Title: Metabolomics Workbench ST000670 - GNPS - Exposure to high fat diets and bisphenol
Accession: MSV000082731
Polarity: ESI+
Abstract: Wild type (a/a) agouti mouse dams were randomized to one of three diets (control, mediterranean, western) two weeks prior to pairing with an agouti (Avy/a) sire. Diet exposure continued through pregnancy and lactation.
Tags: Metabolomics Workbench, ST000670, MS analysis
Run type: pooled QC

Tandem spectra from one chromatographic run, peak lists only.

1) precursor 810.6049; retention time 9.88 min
810.5992(100%); 792.7078(81%); 521.4565(33%); 547.4718(33%); 575.5032(22%); 519.4398(22%); 184.0717(20%); 495.4413(17%); 493.4249(15%); 549.4841(10%); 782.5674(9%); 603.5350(5%); 808.0190(2%)

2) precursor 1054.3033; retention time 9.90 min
1054.2942(100%); 355.0697(23%); 429.0885(15%); 503.1080(14%); 299.0622(7%); 1037.2720(6%); 281.0511(5%); 577.1257(4%); 221.0839(4%); 415.0364(3%); 239.0946(3%); 295.1027(3%); 359.0286(3%); 369.1216(2%); 341.0176(2%); 1050.9088(2%); 918.7553(1%); 997.7222(1%); 225.0420(1%); 373.0800(1%); 489.0536(1%); 799.1816(1%); 1021.2405(1%); 149.0440(1%); 285.0093(1%); 207.0314(1%)

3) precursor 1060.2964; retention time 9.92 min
1060.2908(100%); 923.7090(24%); 1049.8988(14%); 357.0673(3%); 899.7126(2%); 1043.2703(2%); 358.0683(1%); 431.0869(1%); 356.0706(1%); 355.0689(1%); 184.0729(1%); 301.0580(1%); 505.1053(1%); 1031.9011(1%); 359.0644(1%); 507.1042(1%); 433.0852(1%); 1049.7223(1%); 239.0932(1%); 299.0607(1%); 506.1049(1%); 432.0847(1%); 430.0883(1%); 300.0624(1%); 241.0931(1%); 302.0586(1%)

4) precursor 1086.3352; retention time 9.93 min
1082.3273(100%); 1086.3295(84%); 1060.2850(58%); 1049.8990(4%); 923.7187(3%); 1082.8811(3%); 1083.3311(2%)

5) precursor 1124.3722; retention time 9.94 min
1124.3774(100%); 1086.3303(85%); 1082.3306(31%); 88.1120(30%); 1060.2941(15%); 1086.9089(10%); 1085.8958(7%); 1082.8346(3%); 1049.9016(3%); 1087.3220(2%); 1085.7118(2%); 923.7189(2%)

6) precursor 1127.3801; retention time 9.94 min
1124.3743(100%); 1127.3754(99%); 1086.3264(28%); 88.1129(25%); 799.5127(15%); 219.1726(10%); 1082.3351(9%); 1124.9297(4%); 743.4470(4%); 1124.8314(4%); 564.3401(4%); 1060.3046(3%); 1086.9094(3%); 1060.2480(3%); 89.1147(3%); 1054.7770(3%); 632.3268(2%); 1125.3954(2%); 184.0728(2%); 1086.8748(2%); 798.5012(2%); 1123.8989(2%); 1123.7620(2%); 899.7107(2%)

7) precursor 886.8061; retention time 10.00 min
868.7410(100%); 547.4717(24%); 849.6937(21%); 601.5207(18%); 59.0621(12%); 851.7107(10%); 571.4735(9%); 521.4573(8%); 575.5022(6%); 597.4900(5%); 623.5018(5%); 569.4584(5%); 549.4857(4%); 595.4727(4%); 599.5016(3%); 603.5331(2%)

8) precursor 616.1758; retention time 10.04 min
616.1781(100%); 492.4055(30%); 557.1707(17%); 419.2343(11%); 363.1819(10%); 102.1283(4%); 307.1150(4%); 475.2935(2%); 475.3112(2%); 251.0475(2%)

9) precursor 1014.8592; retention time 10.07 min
985.7977(100%); 985.7175(81%); 903.7354(61%); 925.7184(43%); 964.8242(42%); 928.7297(25%); 985.8569(20%); 935.7798(19%); 88.1123(15%); 900.7074(12%); 941.7079(11%); 927.7278(11%); 901.7217(11%); 964.7556(10%); 902.7212(10%); 954.6837(8%); 941.7487(8%); 639.5054(7%); 623.5035(6%); 325.2112(6%); 625.5218(6%); 928.8007(5%); 985.9437(5%); 964.8607(5%); 935.7195(5%); 928.8470(4%); 997.8411(4%); 978.7143(4%)

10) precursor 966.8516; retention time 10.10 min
966.8472(100%); 88.1129(22%); 946.7808(19%); 954.7592(8%); 625.5184(5%); 954.8325(5%); 929.7596(4%); 599.5023(2%); 649.5165(2%); 623.4999(1%); 603.5395(1%); 88.0758(1%); 601.5175(1%); 954.6820(1%); 667.5331(1%)

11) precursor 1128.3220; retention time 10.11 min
1128.3158(100%); 429.0898(22%); 355.0713(20%); 503.1092(9%); 1111.2931(8%); 299.0627(5%); 281.0519(4%); 221.0844(4%); 295.1037(3%); 239.0953(3%); 577.1282(3%); 359.0297(3%); 369.1234(2%); 415.0379(2%); 341.0187(2%); 1124.6936(2%); 651.1464(2%); 225.0431(1%); 994.7895(1%); 1095.2662(1%); 489.0557(1%); 373.0811(1%); 970.7845(1%); 285.0103(1%); 873.2046(1%); 149.0442(1%)

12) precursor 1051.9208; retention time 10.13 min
1051.9166(100%); 975.7453(99%); 184.0732(16%); 1033.9220(5%)

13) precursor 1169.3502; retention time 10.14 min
1169.3442(100%); 1156.3473(33%); 1135.3101(11%); 59.0622(5%); 1157.3347(1%); 1051.9108(1%)

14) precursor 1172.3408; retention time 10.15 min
1172.3466(100%); 1169.3422(15%); 59.0623(4%); 1156.3405(2%); 1135.3079(1%); 1170.3370(1%)

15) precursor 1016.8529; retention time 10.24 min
951.7414(100%); 951.8150(25%); 1016.8644(21%); 88.1121(3%); 916.8519(2%); 647.5000(2%)

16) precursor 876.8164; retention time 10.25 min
851.7124(100%); 577.5080(24%); 578.5139(23%); 602.5141(15%); 603.5192(15%); 859.7576(14%); 579.5165(14%); 576.5039(13%); 601.5103(9%); 604.5275(7%); 575.4963(6%); 605.5296(5%); 600.5066(3%); 574.4935(2%)

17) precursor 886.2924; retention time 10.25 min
876.7836(100%); 886.2990(50%); 877.7296(26%); 577.5085(24%); 578.5125(23%); 581.8356(23%); 851.7117(21%); 579.5180(15%); 603.5245(15%); 576.5026(15%); 602.5160(14%); 613.8923(12%); 859.7583(12%); 601.5117(8%); 604.5256(6%); 575.4972(5%); 605.5335(5%); 580.8290(3%); 600.5084(3%); 564.5052(3%); 574.4963(3%); 867.8366(2%)

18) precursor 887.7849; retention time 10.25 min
887.7780(100%); 581.8382(63%); 876.7833(56%); 613.8921(35%); 877.7242(18%); 851.7101(14%); 859.7584(13%); 602.5157(12%); 577.5128(12%); 578.5128(12%); 868.8515(8%); 59.0625(8%); 579.5135(7%); 582.8431(7%); 576.4932(7%); 786.6005(6%); 580.8213(6%); 885.7599(6%); 603.5189(5%); 614.9005(5%); 869.7474(5%); 575.4991(5%); 885.7957(4%); 564.5034(4%); 565.5295(4%); 601.5208(4%); 588.5087(3%); 600.5089(3%)

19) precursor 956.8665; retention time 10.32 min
956.8612(100%); 913.7972(38%); 102.1277(20%); 939.7659(7%); 88.1122(1%); 652.5980(1%); 652.6489(1%)

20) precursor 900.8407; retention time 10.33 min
603.5267(100%); 601.5134(93%); 602.5231(91%); 883.7678(83%); 600.5085(60%); 599.5041(18%); 577.5118(14%); 627.5274(13%); 576.5077(13%); 605.5420(11%); 604.5380(10%); 575.5028(9%); 626.5233(9%); 834.7554(8%); 865.7552(8%); 897.9075(5%); 629.5415(5%); 628.5375(4%); 561.4859(4%); 596.8582(3%); 263.2367(3%); 339.2875(2%); 537.4885(2%); 625.5189(2%); 882.7654(2%); 550.4915(2%); 340.2934(2%); 264.2401(2%)

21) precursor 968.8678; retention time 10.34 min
968.8655(100%); 939.8130(25%); 88.1130(18%); 903.7424(5%); 577.5235(1%)

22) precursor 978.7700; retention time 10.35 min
972.8024(100%); 978.7628(72%); 625.5190(26%); 651.5333(15%); 955.7757(6%); 627.5359(6%); 339.2894(3%); 673.5205(3%)

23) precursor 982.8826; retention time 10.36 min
982.8801(100%); 978.7621(70%); 978.8362(35%); 102.1279(29%); 972.8039(16%); 625.5240(3%); 651.5376(3%); 955.7782(2%); 979.7480(2%); 977.8339(2%); 648.5059(2%); 961.8262(1%)

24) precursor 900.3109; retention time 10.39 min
578.5259(100%); 579.5287(53%); 577.5209(46%); 883.7710(27%); 626.5253(27%); 600.5098(22%); 601.5153(19%); 627.5292(19%); 576.5095(12%); 882.7674(11%); 625.5209(9%); 599.5060(8%); 602.5246(7%); 575.5052(7%); 603.5291(7%); 860.7721(7%); 287.2379(6%); 339.2900(5%); 288.2405(5%); 313.2746(5%); 340.2936(4%); 269.2272(4%); 314.2779(4%); 203.1792(4%); 270.2301(3%); 604.5391(3%); 900.3184(3%); 865.7600(3%)

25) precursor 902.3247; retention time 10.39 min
578.5240(100%); 579.5272(87%); 902.3298(78%); 900.7984(62%); 577.5169(46%); 580.5292(39%); 597.8657(38%); 601.5114(27%); 627.5298(27%); 626.5254(26%); 600.5100(22%); 613.8928(20%); 602.5211(18%); 628.5325(16%); 603.5281(15%); 883.7712(15%); 885.7773(14%); 899.7928(13%); 576.5076(12%); 581.5330(11%); 884.7748(10%); 340.2932(8%); 288.2402(8%); 625.5201(8%); 599.5007(7%); 604.5392(7%); 629.5365(7%); 339.2904(6%)

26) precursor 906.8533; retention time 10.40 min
902.8092(100%); 906.8434(40%); 901.7993(24%); 902.3309(17%); 580.5306(15%); 597.8671(15%); 579.5270(14%); 102.1274(11%); 578.5230(10%); 613.8908(8%); 602.5176(5%); 601.5117(5%); 885.7734(5%); 581.5381(5%); 627.5281(4%); 629.5361(4%); 577.5123(4%); 628.5347(4%); 884.7763(3%); 603.5244(3%); 900.8040(2%); 604.5343(2%)

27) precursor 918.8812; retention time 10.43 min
614.8978(100%); 613.8936(98%); 88.1132(11%); 889.7969(6%); 612.8852(6%); 615.8994(5%); 886.7870(3%)

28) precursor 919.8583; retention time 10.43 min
614.8964(100%); 613.8928(56%); 919.8526(47%); 615.8985(33%); 88.1132(10%); 612.8866(3%); 918.3572(3%)

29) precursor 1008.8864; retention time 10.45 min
936.8034(100%); 929.7563(83%); 1008.9005(72%); 102.1278(25%); 918.8662(23%); 589.5225(23%); 591.5358(11%); 614.6246(9%); 854.7269(6%); 637.5205(6%); 918.8262(6%); 649.5211(6%); 919.7820(5%); 264.2666(5%); 937.2709(4%); 603.5353(4%); 623.5175(3%); 639.5425(3%); 929.8449(3%); 615.5211(2%); 929.8286(2%); 632.6181(2%); 931.6803(2%); 647.4988(2%)

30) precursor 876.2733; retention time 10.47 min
576.5080(100%); 602.5245(94%); 578.5233(72%); 577.5156(62%); 575.5054(45%); 603.5298(37%); 601.5217(35%); 579.5272(23%); 604.5401(15%); 858.7649(9%); 859.7682(7%); 605.5433(5%); 263.2372(2%); 265.2527(2%)
